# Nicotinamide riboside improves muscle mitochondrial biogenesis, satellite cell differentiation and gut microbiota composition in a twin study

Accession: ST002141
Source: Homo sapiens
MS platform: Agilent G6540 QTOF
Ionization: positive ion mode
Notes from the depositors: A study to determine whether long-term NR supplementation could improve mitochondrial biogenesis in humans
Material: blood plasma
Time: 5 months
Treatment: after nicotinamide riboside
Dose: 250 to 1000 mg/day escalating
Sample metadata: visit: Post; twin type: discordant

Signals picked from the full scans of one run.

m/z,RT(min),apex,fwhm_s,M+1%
496.421,3.64,2.2e3,48,-
424.363,3.66,2.6e3,57,-
452.394,3.69,2.3e3,64,39
284.295,3.71,2.8e3,47,-
350.326,3.75,2.2e3,67,-
438.379,3.78,4.5e3,70,-
130.159,3.78,3.0e3,49,-
132.102,3.80,3.4e3,7,-
262.165,3.80,3.1e3,7,-
408.368,3.82,2.2e3,70,-
310.311,3.84,3.4e3,62,-
144.102,3.87,4.6e5,6,8
175.108,3.87,2.2e3,7,-
482.405,3.88,4.3e3,60,30
526.431,3.92,3.3e3,65,35
121.051,3.98,5.2e3,47,-
570.457,3.98,2.2e3,66,-
178.086,3.99,3.3e3,5,-
125.107,3.99,2.4e3,37,-
394.353,4.00,3.9e3,70,-
198.128,4.00,3.1e3,53,-
156.042,4.05,5.1e3,5,-
118.086,4.06,1.4e6,5,5
235.166,4.06,1.2e4,3,10
59.073,4.06,8.5e3,5,-
162.124,4.06,7.0e3,5,18
140.068,4.06,2.9e3,5,-
58.065,4.07,5.1e3,5,-
124.087,4.13,2.3e3,55,-
130.086,4.19,3.5e4,4,8
166.087,4.22,3.2e5,4,10
120.081,4.22,4.4e4,4,8
228.196,4.24,2.6e3,29,-
132.102,4.30,4.4e5,4,7
86.096,4.30,7.5e4,4,5
186.113,4.31,6.9e3,4,11
202.119,4.32,3.1e3,5,-
337.143,4.32,2.4e3,12,-
144.080,4.33,3.4e3,4,-
205.098,4.34,3.0e5,4,12
188.071,4.34,8.3e4,4,12
159.092,4.34,8.1e3,4,14
243.054,4.34,6.3e3,2,-
146.060,4.34,5.3e3,4,9
118.065,4.34,2.7e3,4,-
143.073,4.34,2.4e3,4,-
209.092,4.35,1.4e4,4,9
132.081,4.35,2.2e3,4,-
176.128,4.36,3.2e3,4,13
103.955,4.39,2.3e3,34,-
130.086,4.41,3.6e3,4,11
144.102,4.43,2.0e4,4,8
229.155,4.44,1.5e4,5,12
148.097,4.49,8.3e3,4,7
248.150,4.51,7.7e3,5,16
132.102,4.53,2.8e5,4,8
138.055,4.53,1.7e5,4,7
86.096,4.53,4.8e4,4,5
122.081,4.60,3.5e3,7,-
144.982,4.61,7.6e3,51,-
194.118,4.61,3.4e3,35,-
146.981,4.65,3.6e3,23,-
1246.757,4.69,3.4e3,9,-
64.016,4.70,3.8e4,9,5
770.847,4.70,5.5e3,10,-
282.120,4.70,2.6e3,5,16
226.951,4.71,7.9e4,5,4
90.976,4.71,7.1e4,5,1
158.964,4.71,3.4e4,5,3
362.925,4.71,1.8e4,5,8
430.912,4.71,1.5e4,5,8
294.938,4.71,1.4e4,5,7
498.899,4.71,1.1e4,6,11
566.887,4.71,7.9e3,9,12
702.861,4.71,7.0e3,9,16
634.874,4.71,6.4e3,10,20
838.835,4.71,5.6e3,10,-
105.042,4.71,5.2e3,8,-
974.809,4.71,4.4e3,9,20
132.003,4.71,2.8e3,5,-
1518.705,4.71,2.2e3,9,33
906.822,4.72,4.9e3,9,-
1042.797,4.72,4.2e3,9,-
1382.733,4.75,2.8e3,8,-
1314.744,4.76,3.2e3,8,28
1450.717,4.76,2.3e3,8,-
1178.771,4.77,4.4e3,9,-
150.058,4.88,1.2e4,2,8
160.097,4.88,6.6e3,3,-
182.079,4.89,2.8e3,3,-
146.980,4.93,3.7e3,14,-
103.955,4.94,2.6e3,14,-
203.139,4.95,4.0e3,4,-
144.982,4.96,7.5e3,15,-
482.405,4.96,2.4e3,103,-
160.097,4.99,2.2e3,3,-
213.000,5.03,3.8e3,3,-
403.010,5.04,3.2e3,3,-
180.049,5.07,2.3e3,5,-
394.352,5.07,2.2e3,108,-
118.086,5.11,1.6e5,3,5
72.081,5.11,3.7e4,3,5
148.097,5.11,2.6e3,3,-
162.112,5.13,2.6e6,3,7
116.071,5.13,4.4e5,3,5
70.065,5.13,4.0e4,3,4
184.094,5.13,5.5e3,3,13
138.053,5.13,4.9e3,3,-
160.034,5.13,4.7e3,2,-
430.162,5.14,2.6e3,4,29
146.082,5.17,3.0e3,3,-
130.086,5.21,3.2e3,3,-
229.155,5.22,8.1e3,8,15
205.068,5.24,2.2e3,3,-
204.056,5.28,3.5e3,3,-
359.124,5.31,2.4e3,19,29
182.082,5.32,8.5e4,4,10
204.061,5.32,1.6e4,2,-
165.055,5.32,7.0e3,3,14
136.075,5.32,7.0e3,2,12
220.036,5.32,5.2e3,2,-
430.161,5.32,3.8e3,16,-
501.197,5.32,2.6e3,7,-
226.045,5.32,2.2e3,2,-
182.081,5.33,7.0e4,4,12
198.127,5.34,2.6e3,15,-
360.323,5.40,7.2e3,17,-
144.102,5.41,3.0e3,2,-
205.058,5.41,2.8e3,12,-
383.116,5.43,6.5e4,13,14
195.122,5.45,2.3e3,75,-
123.085,5.46,4.9e3,19,-
198.098,5.47,5.5e3,13,13
546.488,5.48,4.0e3,22,49
173.092,5.49,8.4e3,4,10
391.102,5.50,2.2e3,4,-
203.053,5.52,2.0e5,12,7
219.027,5.52,1.6e4,12,-
141.066,5.53,7.8e3,3,6
143.081,5.57,2.3e3,3,-
126.022,5.59,7.4e3,3,-
169.986,5.59,2.7e3,4,-
104.071,5.60,7.9e3,19,7
194.118,5.63,6.4e3,43,-
162.113,5.65,8.4e3,3,-
548.291,5.65,2.5e3,3,15
224.129,5.66,9.8e3,4,18
416.213,5.66,3.1e3,4,19
460.239,5.66,2.8e3,3,16
226.952,5.66,2.8e3,3,-
504.265,5.66,2.5e3,3,-
122.081,5.70,1.4e5,6,5
104.070,5.71,9.1e3,6,-
438.379,5.71,2.7e3,123,-
132.078,5.77,3.6e5,3,6
154.059,5.77,5.3e3,2,-
130.159,5.82,2.3e3,29,-
122.081,5.83,8.0e4,6,-
90.055,5.83,4.8e4,3,4
546.488,5.84,3.7e3,5,41
217.130,5.85,5.8e3,2,-
189.123,5.85,3.4e3,2,-
129.066,5.89,1.1e5,3,6
83.060,5.89,4.7e3,2,-
118.061,5.90,1.3e4,2,6
132.076,5.93,3.2e3,6,-
120.065,5.98,5.4e4,3,5
74.060,5.98,6.7e3,3,-
102.055,5.98,4.2e3,3,-
175.107,6.02,5.6e3,2,-
134.081,6.08,3.7e3,3,-
76.039,6.10,7.0e3,3,-
269.125,6.16,3.1e3,4,-
166.053,6.25,3.1e3,3,-
147.077,6.30,5.0e5,3,6
130.050,6.30,1.1e5,3,6
169.058,6.30,1.4e4,3,7
84.044,6.30,5.5e3,3,-
347.065,6.30,4.5e3,3,16
185.033,6.30,4.1e3,2,-
477.161,6.30,3.3e3,3,-
101.071,6.30,3.3e3,4,-
191.114,6.30,2.9e3,3,-
342.063,6.30,2.4e3,3,30
478.037,6.30,2.2e3,4,-
229.118,6.31,3.0e3,7,15
410.049,6.31,2.9e3,3,20
331.093,6.31,2.6e3,4,-
184.145,6.31,2.3e3,6,-
780.634,6.33,2.4e3,70,-
106.050,6.35,4.5e3,2,-
122.081,6.36,2.0e4,46,7
188.176,6.37,2.6e3,3,-
258.110,6.40,3.4e4,2,7
133.061,6.41,2.2e4,3,6
293.098,6.42,7.1e4,3,10
347.017,6.42,2.5e4,6,19
346.010,6.42,1.7e4,6,-
693.025,6.42,7.7e3,4,23
315.080,6.42,6.1e3,4,20
